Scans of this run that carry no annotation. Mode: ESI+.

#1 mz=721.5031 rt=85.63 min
184.018 368
185.061 85
251.259 98
367.141 93
475.375 172
485.268 144
489.461 99
517.375 165
519.175 119
533.443 97
559.575 86
575.415 110
578.597 110
589.218 114
591.388 190
597.592 359
603.790 102
623.590 330
633.415 154
647.448 132
660.645 125
661.571 625
663.551 186
664.615 102
675.724 116
676.766 127
703.458 999
704.680 209

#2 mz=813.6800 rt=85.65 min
183.955 999
208.007 17
369.048 15
557.780 14
606.630 30
625.561 19
627.759 43
628.586 280
630.755 14
673.545 25
683.434 24
713.690 17
725.797 28
726.608 21
727.975 17
728.700 51
736.713 16
739.684 16
740.411 15
753.441 93
754.700 75
755.690 56
756.646 37
770.650 32
771.714 15
778.791 21
795.675 499
796.598 49

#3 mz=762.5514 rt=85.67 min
184.040 359
185.108 18
281.123 15
283.034 10
505.245 12
506.342 17
507.271 15
577.616 37
607.407 75
621.588 20
632.320 17
638.671 13
663.504 999
664.164 40
673.790 10
702.645 29
703.455 12
719.590 13
726.882 15
744.020 12
744.679 68
745.782 37

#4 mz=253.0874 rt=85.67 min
90.916 27
95.085 31
100.112 63
108.926 999
109.065 22
109.101 42
116.968 135
121.101 43
123.080 37
123.116 28
126.937 123
132.962 278
137.096 21
149.132 47
150.973 47
151.112 22
168.983 637
177.126 27
179.067 34
193.019 21
193.130 22
195.035 48
195.099 47
211.030 117
217.156 24
235.143 20
235.162 23
235.182 21

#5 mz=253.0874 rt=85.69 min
113.110 19
123.104 36
125.094 16
133.073 14
139.170 27
141.134 21
151.146 22
153.099 13
155.154 17
157.137 14
163.123 17
165.150 47
168.973 72
175.022 37
177.201 22
179.103 54
193.092 184
195.030 165
196.080 16
197.176 29
209.122 17
210.215 42
211.024 999
211.850 52
217.148 120
225.093 23
235.179 585
236.065 54

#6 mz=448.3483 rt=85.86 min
95.085 842
100.112 509
109.101 797
121.100 444
123.116 505
126.048 283
137.132 282
141.823 264
149.022 999
150.026 385
389.234 326
415.813 269
431.321 689
434.407 323

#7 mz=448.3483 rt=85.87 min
86.081 114
100.062 131
141.059 853
142.032 727
143.098 195
148.932 82
149.964 63
259.088 43
289.078 367
290.100 999
291.119 994
307.277 115
308.233 353
309.146 375
319.320 40
335.248 42
361.316 109
375.359 61
386.301 52
387.440 56
389.250 339
391.294 161
403.353 57
405.296 60
407.318 45
431.267 964
432.384 119
433.160 79

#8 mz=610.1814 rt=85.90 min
100.112 71
109.101 20
123.041 24
147.065 25
149.044 474
167.054 98
197.076 15
221.083 539
225.042 67
239.094 290
255.230 42
266.997 141
268.977 43
281.050 332
283.031 22
283.262 323
285.008 999
299.060 429
311.294 43
326.964 24
339.038 30
344.975 150
355.068 989
359.026 33
400.982 266
415.036 67
418.994 152
513.090 15

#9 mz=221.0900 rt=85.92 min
90.952 6
102.952 13
104.968 34
116.968 24
118.983 319
132.999 20
136.994 9
160.926 19
161.030 284
179.041 88
221.087 999

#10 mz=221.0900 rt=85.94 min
73.094 19
107.091 29
113.095 30
118.938 21
121.053 37
123.135 95
133.078 40
137.114 133
147.176 56
149.032 80
151.025 52
152.094 21
159.153 48
161.052 215
161.857 55
163.160 215
165.117 134
175.145 130
177.141 41
178.169 42
179.066 119
179.931 21
185.074 47
189.217 38
193.168 116
203.159 999
204.017 85
206.080 28

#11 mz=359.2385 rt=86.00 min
123.094 155
137.097 165
149.142 100
177.039 70
211.135 163
219.278 79
237.039 158
245.136 99
247.206 118
267.240 75
271.193 267
281.248 93
283.301 73
285.200 168
299.134 441
299.872 99
301.224 80
303.259 114
311.351 87
313.212 106
314.314 111
315.252 109
316.282 92
317.128 99
323.248 143
324.273 72
341.264 999
342.332 517

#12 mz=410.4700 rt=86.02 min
123.096 72
216.945 999
279.244 50
295.240 57
311.169 109
323.243 84
332.136 59
336.296 48
350.170 363
351.219 152
352.331 134
353.243 113
364.314 65
365.361 141
366.723 68
368.448 72
369.210 166
374.282 98
375.264 111
392.283 851
393.262 642

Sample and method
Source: Mus musculus
MS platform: LTQ Orbitrap Velos
Run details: method: lipidomics LC-MS/MS positive mode, LTQ Orbitrap Velos; material: lung; time: 4 days
Dataset: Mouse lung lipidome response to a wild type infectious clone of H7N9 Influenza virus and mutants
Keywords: omics, lipidomics, H7N9
